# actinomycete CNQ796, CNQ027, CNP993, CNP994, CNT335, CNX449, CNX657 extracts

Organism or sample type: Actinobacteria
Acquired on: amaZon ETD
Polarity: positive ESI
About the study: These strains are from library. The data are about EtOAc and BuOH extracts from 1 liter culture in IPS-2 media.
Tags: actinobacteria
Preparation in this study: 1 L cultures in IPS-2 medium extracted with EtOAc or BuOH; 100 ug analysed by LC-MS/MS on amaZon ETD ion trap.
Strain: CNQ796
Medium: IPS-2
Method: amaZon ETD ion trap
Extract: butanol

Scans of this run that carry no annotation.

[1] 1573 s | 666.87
648.32: 26%
647.61: 15%
647.35: 100%
646.50: 9%
629.30: 19%
553.25: 8%
493.27: 8%
475.43: 11%
340.34: 16%
339.34: 37%

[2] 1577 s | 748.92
748.69: 70%
715.37: 77%
711.15: 97%
702.53: 82%
684.38: 100%
679.50: 74%
678.56: 73%
538.66: 58%
537.52: 94%
469.26: 74%

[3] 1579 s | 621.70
612.15: 17%
603.29: 16%
437.28: 55%
424.24: 22%
423.26: 78%
420.19: 20%
419.25: 100%
409.18: 18%
405.25: 21%
225.31: 19%

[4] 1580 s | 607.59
563.41: 19%
502.63: 19%
424.20: 27%
423.25: 76%
410.40: 15%
409.23: 38%
406.26: 22%
405.56: 21%
405.26: 100%
225.19: 62%

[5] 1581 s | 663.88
653.44: 33%
647.32: 60%
646.24: 24%
607.40: 65%
552.35: 28%
551.38: 79%
523.51: 28%
495.29: 34%
475.34: 26%
339.30: 100%

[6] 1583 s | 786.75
769.75: 83%
769.06: 78%
768.42: 53%
767.48: 50%
748.60: 50%
731.65: 50%
727.15: 96%
722.36: 84%
600.54: 58%
599.47: 100%

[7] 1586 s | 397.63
381.30: 44%
380.36: 34%
379.70: 23%
379.36: 100%
378.49: 19%
361.29: 37%
360.74: 17%
359.21: 12%
352.28: 12%
299.21: 19%

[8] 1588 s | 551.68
544.43: 76%
543.64: 48%
541.17: 57%
540.63: 45%
535.22: 55%
532.78: 69%
530.75: 47%
529.14: 55%
453.32: 44%
425.20: 100%

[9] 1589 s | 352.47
335.75: 5%
335.27: 13%
333.34: 7%
332.78: 8%
331.24: 6%
330.80: 10%
330.36: 21%
329.56: 22%
329.33: 100%
301.38: 6%

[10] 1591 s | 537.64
527.75: 27%
521.21: 32%
520.43: 27%
519.70: 27%
519.32: 100%
518.09: 28%
500.85: 27%
437.13: 23%
425.19: 24%
285.36: 27%

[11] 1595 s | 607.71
599.63: 21%
589.29: 17%
571.51: 13%
563.44: 13%
424.31: 25%
423.28: 89%
409.20: 31%
406.32: 20%
405.20: 100%
225.17: 24%

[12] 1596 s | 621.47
621.45: 22%
601.78: 14%
565.27: 12%
437.26: 28%
424.28: 12%
423.25: 100%
420.23: 17%
419.23: 75%
409.22: 25%
225.24: 17%

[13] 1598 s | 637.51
621.38: 55%
619.38: 72%
601.11: 46%
597.66: 37%
581.34: 38%
553.39: 100%
525.14: 52%
437.29: 48%
434.30: 41%
423.22: 59%

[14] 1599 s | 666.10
648.36: 24%
647.53: 15%
647.32: 100%
609.47: 15%
608.50: 31%
555.26: 15%
552.32: 15%
523.57: 27%
340.34: 22%
339.41: 72%

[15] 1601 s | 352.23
346.00: 4%
335.35: 6%
334.32: 6%
333.30: 6%
330.92: 6%
330.31: 35%
329.59: 15%
329.34: 100%
317.41: 5%
283.03: 3%

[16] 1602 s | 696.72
688.46: 100%
687.22: 86%
683.88: 36%
678.56: 63%
677.37: 37%
676.79: 42%
667.26: 45%
661.45: 43%
553.61: 58%
511.26: 35%

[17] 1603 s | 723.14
714.93: 36%
709.88: 24%
706.52: 27%
705.51: 100%
688.39: 27%
680.25: 28%
635.44: 60%
627.52: 36%
564.36: 27%
541.41: 33%

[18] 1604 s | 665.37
647.32: 64%
645.31: 20%
608.41: 37%
607.46: 70%
552.37: 21%
551.39: 78%
523.51: 19%
475.28: 29%
340.35: 20%
339.37: 100%

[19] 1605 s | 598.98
590.51: 18%
581.52: 13%
580.48: 27%
579.54: 90%
513.26: 14%
383.35: 12%
369.31: 48%
352.35: 28%
351.36: 100%
337.28: 20%

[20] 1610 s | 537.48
528.52: 89%
521.33: 68%
520.73: 52%
519.44: 74%
509.34: 50%
425.32: 60%
422.14: 86%
369.22: 64%
307.26: 55%
285.43: 100%

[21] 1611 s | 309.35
293.12: 28%
291.46: 30%
291.24: 52%
290.38: 33%
286.97: 100%
271.50: 20%
264.30: 30%
245.18: 18%
209.26: 30%
170.51: 18%

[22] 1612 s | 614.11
602.92: 39%
597.25: 100%
596.53: 31%
595.38: 34%
594.82: 33%
593.44: 38%
591.24: 40%
589.62: 33%
565.37: 45%
401.24: 34%

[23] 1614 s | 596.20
579.52: 62%
578.39: 48%
577.53: 35%
509.30: 79%
469.19: 55%
369.33: 100%
355.26: 30%
351.34: 91%
337.37: 37%
333.29: 31%

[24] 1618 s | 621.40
621.37: 14%
602.24: 17%
577.49: 15%
565.25: 36%
437.25: 67%
423.30: 100%
420.29: 16%
419.25: 82%
409.27: 52%
225.21: 37%

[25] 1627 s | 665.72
648.36: 15%
647.55: 14%
647.29: 76%
629.34: 18%
608.41: 23%
552.42: 15%
551.39: 16%
523.48: 31%
340.29: 28%
339.33: 100%

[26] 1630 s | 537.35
521.68: 45%
521.10: 45%
519.48: 63%
517.74: 52%
496.73: 65%
489.68: 100%
465.37: 46%
442.26: 63%
413.77: 60%
333.76: 63%

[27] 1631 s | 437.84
422.39: 14%
421.68: 16%
421.44: 100%
420.27: 13%
419.65: 14%
419.14: 11%
392.32: 18%
383.35: 39%
357.39: 24%
303.16: 14%

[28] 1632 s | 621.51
621.47: 16%
604.12: 15%
437.28: 59%
424.27: 34%
423.45: 15%
423.23: 100%
419.26: 92%
409.28: 46%
405.27: 17%
225.24: 36%

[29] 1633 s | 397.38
381.27: 23%
380.24: 21%
379.40: 100%
377.78: 24%
375.77: 18%
374.88: 18%
373.71: 27%
361.37: 35%
352.38: 17%
296.34: 38%

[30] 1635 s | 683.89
668.30: 22%
667.31: 17%
666.70: 17%
665.41: 28%
641.40: 19%
617.90: 17%
598.29: 41%
597.37: 100%
557.31: 34%
419.27: 21%

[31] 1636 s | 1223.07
1223.24: 29%
1223.00: 100%
1189.51: 2%
1040.14: 28%
878.05: 15%
716.05: 3%

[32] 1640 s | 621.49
577.39: 14%
565.26: 19%
437.22: 40%
424.26: 15%
423.26: 100%
420.29: 22%
419.23: 97%
409.23: 36%
405.32: 15%
225.17: 25%

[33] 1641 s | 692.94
674.48: 5%
553.53: 9%
552.78: 6%
552.56: 36%
551.81: 14%
551.56: 100%
550.57: 10%
538.52: 5%
537.55: 18%
520.61: 8%

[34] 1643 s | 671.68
669.49: 100%
661.18: 34%
652.80: 39%
644.86: 50%
642.38: 50%
639.95: 39%
620.63: 21%
559.17: 22%
541.26: 28%
331.18: 24%

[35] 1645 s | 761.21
750.43: 15%
743.35: 12%
725.43: 11%
681.51: 11%
673.43: 11%
499.34: 11%
498.41: 24%
481.40: 23%
480.64: 15%
480.38: 100%

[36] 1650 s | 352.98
336.27: 7%
335.69: 5%
335.30: 12%
334.32: 6%
331.30: 4%
330.40: 21%
329.61: 8%
329.37: 100%
317.37: 4%
217.19: 5%

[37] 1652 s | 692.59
674.19: 4%
553.57: 8%
552.77: 5%
552.56: 34%
551.80: 13%
551.55: 100%
550.56: 13%
549.54: 25%
537.53: 5%
520.53: 4%

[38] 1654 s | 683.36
681.55: 25%
674.13: 22%
667.37: 19%
666.68: 31%
663.43: 15%
658.64: 24%
641.48: 34%
598.34: 70%
597.33: 100%
594.51: 16%

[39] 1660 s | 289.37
273.07: 3%
271.35: 4%
270.74: 5%
259.13: 6%
234.13: 6%
233.44: 14%
233.19: 100%
226.01: 3%
221.01: 3%
177.20: 10%

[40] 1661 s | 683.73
667.55: 18%
639.32: 16%
625.46: 21%
598.26: 31%
597.33: 100%
584.26: 32%
562.23: 15%
557.30: 22%
478.38: 15%
419.22: 36%

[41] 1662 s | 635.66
601.22: 38%
581.26: 42%
525.20: 42%
451.27: 22%
437.27: 84%
433.21: 68%
423.26: 100%
419.34: 34%
263.24: 27%
225.27: 26%

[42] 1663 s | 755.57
753.71: 39%
749.13: 37%
741.76: 62%
737.44: 100%
736.24: 47%
735.51: 58%
669.61: 78%
653.13: 50%
588.91: 39%
554.80: 55%

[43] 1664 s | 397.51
381.27: 31%
379.61: 22%
379.30: 100%
374.86: 25%
362.24: 32%
361.38: 40%
359.29: 27%
352.53: 25%
299.38: 30%
296.35: 51%

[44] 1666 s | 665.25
647.34: 57%
645.35: 24%
629.32: 19%
608.37: 22%
607.43: 69%
552.29: 29%
551.36: 60%
523.52: 32%
340.38: 23%
339.34: 100%

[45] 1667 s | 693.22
673.44: 4%
658.65: 4%
658.13: 4%
553.61: 5%
552.81: 5%
552.57: 33%
551.80: 14%
551.56: 100%
550.65: 7%
537.51: 10%

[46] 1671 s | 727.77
714.70: 18%
691.56: 17%
669.59: 16%
649.63: 14%
643.38: 15%
642.33: 38%
641.44: 100%
636.01: 12%
463.20: 24%
375.25: 12%

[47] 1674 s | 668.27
657.73: 23%
649.62: 16%
649.34: 25%
648.35: 100%
625.17: 25%
577.02: 19%
429.08: 33%
419.18: 38%
340.33: 31%
339.25: 17%

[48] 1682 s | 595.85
579.66: 12%
579.48: 31%
510.34: 24%
509.28: 81%
469.23: 45%
369.32: 33%
351.63: 11%
351.36: 100%
333.31: 22%
309.40: 16%

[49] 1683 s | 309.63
293.34: 79%
291.23: 86%
287.99: 50%
285.05: 60%
281.05: 38%
273.17: 60%
267.26: 55%
252.90: 41%
221.29: 100%
175.24: 36%

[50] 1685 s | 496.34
480.55: 29%
479.82: 16%
479.56: 100%
477.44: 11%
472.79: 6%
471.79: 33%
439.48: 6%
423.53: 10%
422.49: 46%
408.49: 12%

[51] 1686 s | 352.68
335.30: 22%
334.83: 7%
334.33: 8%
333.28: 8%
331.31: 9%
330.87: 19%
330.36: 38%
329.66: 10%
329.37: 100%
231.32: 6%

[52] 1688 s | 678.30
664.76: 5%
661.49: 5%
660.23: 4%
649.50: 6%
539.50: 9%
538.52: 42%
537.79: 13%
537.55: 100%
523.55: 12%
506.54: 10%

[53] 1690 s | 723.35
721.48: 57%
707.57: 32%
706.43: 71%
705.49: 100%
703.39: 59%
665.80: 35%
635.44: 53%
627.60: 62%
585.27: 36%
559.69: 31%

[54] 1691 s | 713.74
696.46: 41%
694.55: 53%
692.82: 50%
671.43: 58%
578.01: 31%
573.48: 72%
571.58: 49%
537.32: 53%
463.26: 100%
375.30: 43%

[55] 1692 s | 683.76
667.42: 28%
666.67: 17%
665.49: 24%
661.14: 19%
599.33: 22%
598.37: 49%
597.59: 20%
597.35: 100%
557.31: 39%
419.23: 36%

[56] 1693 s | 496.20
480.52: 23%
479.82: 14%
479.54: 100%
478.48: 7%
477.46: 5%
471.78: 18%
439.50: 5%
423.51: 11%
422.52: 34%
408.46: 13%

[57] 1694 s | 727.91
727.57: 27%
716.92: 15%
691.50: 14%
670.38: 14%
655.36: 18%
642.39: 54%
641.37: 100%
601.35: 37%
463.17: 21%
287.19: 19%

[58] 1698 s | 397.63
381.35: 26%
379.43: 75%
361.36: 54%
360.30: 31%
359.27: 38%
352.27: 25%
299.19: 100%
296.29: 23%
271.25: 25%
199.22: 27%

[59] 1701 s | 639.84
632.26: 14%
622.44: 17%
621.32: 57%
603.35: 14%
582.28: 28%
553.32: 100%
513.31: 49%
419.26: 15%
375.18: 24%
313.34: 24%

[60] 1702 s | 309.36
298.88: 40%
297.43: 95%
293.24: 100%
291.19: 93%
286.98: 56%
273.33: 48%
266.88: 46%
264.27: 37%
226.24: 45%
221.31: 92%
